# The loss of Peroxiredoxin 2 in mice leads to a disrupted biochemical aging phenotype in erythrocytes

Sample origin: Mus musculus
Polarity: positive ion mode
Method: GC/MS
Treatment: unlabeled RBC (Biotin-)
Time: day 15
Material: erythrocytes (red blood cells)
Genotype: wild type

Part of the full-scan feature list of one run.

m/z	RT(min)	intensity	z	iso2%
140.1	3.02	3.8e5	-	-
255.7	3.03	2.5e6	-	-
145.3	3.03	2.1e6	-	-
236.4	3.03	1.1e6	-	-
112.1	3.03	9.2e5	-	-
129.6	3.03	1.5e6	-	-
179.7	3.03	3.6e5	-	-
157.3	3.03	3.5e5	-	-
186.1	3.03	3.8e7	-	-
113.9	3.03	3.7e6	-	-
235.0	3.03	5.3e5	-	-
146.0	3.05	6.9e5	-	-
221.1	3.05	7.9e7	1	12
220.1	3.05	6.3e6	-	-
205.1	3.05	6.2e6	1	21
219.1	3.05	2.7e6	-	-
70.9	3.05	1.8e6	-	-
95.1	3.05	1.4e6	-	-
225.1	3.05	3.9e5	-	-
186.6	3.06	5.2e5	-	-
129.1	3.11	3.8e5	-	-
130.1	3.12	3.8e6	-	-
144.2	3.12	1.4e6	-	-
244.1	3.14	5.1e5	1	13
151.1	3.14	1.3e6	-	-
244.2	3.14	6.7e5	1	10
58.1	3.16	1.2e6	-	-
147.1	3.18	8.1e6	1	6
153.0	3.18	4.9e6	1	-
155.0	3.18	2.1e6	1	7
66.0	3.18	1.1e6	-	-
181.1	3.18	8.2e5	-	-
131.1	3.18	7.8e5	-	-
93.0	3.18	4.2e5	1	15
183.1	3.18	3.9e5	1	-
145.3	3.18	3.7e5	-	-
117.0	3.18	3.5e5	-	-
52.1	3.18	3.1e5	-	-
146.1	3.18	8.5e5	-	-
89.1	3.19	9.1e5	1	-
